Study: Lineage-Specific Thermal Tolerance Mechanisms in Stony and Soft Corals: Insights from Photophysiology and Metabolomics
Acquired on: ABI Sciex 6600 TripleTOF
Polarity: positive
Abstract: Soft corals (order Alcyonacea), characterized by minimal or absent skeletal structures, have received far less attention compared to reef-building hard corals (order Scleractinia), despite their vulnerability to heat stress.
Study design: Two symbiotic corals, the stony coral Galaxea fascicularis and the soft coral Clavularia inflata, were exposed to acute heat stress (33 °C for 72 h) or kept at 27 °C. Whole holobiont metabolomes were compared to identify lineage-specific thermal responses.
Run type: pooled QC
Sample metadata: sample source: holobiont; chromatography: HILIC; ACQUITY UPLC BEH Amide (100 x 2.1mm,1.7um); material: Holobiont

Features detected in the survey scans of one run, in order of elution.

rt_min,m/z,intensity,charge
0.38,1042.389,6.1e6,1
0.38,364.114,6.0e6,-
0.38,711.273,5.5e6,-
0.38,1044.366,5.3e6,1
0.38,1014.357,4.3e6,1
0.38,490.194,4.3e6,-
0.38,1058.384,3.8e6,1
0.38,1000.341,3.5e6,1
0.38,434.167,3.3e6,-
0.38,525.139,3.0e6,-
0.38,689.279,2.8e6,-
0.38,518.225,2.8e6,-
0.38,427.183,2.6e6,-
0.38,1039.351,2.1e6,-
0.38,1053.367,1.5e6,-
0.39,919.318,1.6e7,1
0.39,914.304,1.5e7,1
0.39,1028.373,8.6e6,1
0.39,381.141,4.2e6,-
0.39,376.162,4.0e6,-
0.39,674.237,4.0e6,-
0.39,422.156,3.5e6,-
0.39,378.129,3.4e6,-
0.39,416.086,3.4e6,-
0.39,681.262,3.1e6,-
0.39,896.331,3.1e6,-
0.39,613.213,2.5e6,-
0.39,665.237,2.5e6,-
0.39,675.266,2.0e6,-
0.40,506.177,1.6e7,-
0.40,564.230,1.5e7,1
0.40,889.309,1.4e7,1
0.40,875.292,9.8e6,-
0.40,757.267,6.3e6,1
0.40,225.112,3.9e6,-
0.40,843.304,3.4e6,1
0.40,682.220,2.6e6,-
0.40,388.114,2.3e6,-
0.40,585.159,1.9e6,-
0.41,616.225,1.4e7,-
0.41,668.223,1.2e7,-
0.41,425.167,8.8e6,-
0.41,483.149,8.2e6,-
0.41,554.150,7.9e6,-
0.41,775.241,7.7e6,1
0.41,478.146,6.8e6,-
0.41,532.168,5.4e6,-
0.41,497.188,5.4e6,-
0.41,657.225,4.7e6,-
0.41,641.223,4.2e6,-
0.41,407.120,4.0e6,-
0.41,640.190,3.9e6,-
0.41,720.271,3.8e6,-
0.41,701.250,3.8e6,-
0.41,483.209,3.5e6,-
0.41,643.208,3.2e6,-
0.41,687.234,3.1e6,-
0.41,781.265,1.9e6,-
0.42,621.205,1.3e7,1
0.42,581.209,1.0e7,-
0.42,481.193,9.6e6,-
0.42,563.198,9.5e6,-
0.42,410.131,9.2e6,-
0.42,522.138,8.2e6,-
0.42,399.151,8.1e6,-
0.42,499.123,7.8e6,1
0.42,465.150,7.5e6,-
0.42,516.173,6.8e6,-
0.42,746.252,6.6e6,-
0.42,536.151,6.5e6,-
0.42,736.230,5.4e6,-
0.42,618.205,5.4e6,-
0.42,511.206,5.3e6,-
0.42,649.209,5.0e6,-
0.42,602.210,4.2e6,-
0.42,445.076,4.1e6,-
0.42,464.178,3.8e6,-
0.42,574.215,3.7e6,-
0.42,732.236,3.6e6,-
0.42,500.187,3.6e6,-
0.42,657.350,3.4e6,-
0.42,723.359,3.2e6,-
0.42,610.199,3.0e6,-
0.42,606.241,3.0e6,-
0.42,515.138,2.9e6,-
0.42,486.172,2.8e6,-
0.42,739.356,2.7e6,-
0.42,406.161,2.6e6,-
0.42,718.220,2.6e6,-
0.42,569.185,2.4e6,-
0.42,453.162,2.4e6,-
0.42,723.271,2.3e6,-
0.42,385.041,2.1e6,-
0.42,801.294,2.0e6,-
0.42,761.269,2.0e6,-
0.42,851.371,1.6e6,-
0.44,540.194,1.1e7,-
0.44,543.170,1.1e7,-
0.44,605.209,8.9e6,1
0.44,429.162,8.8e6,-
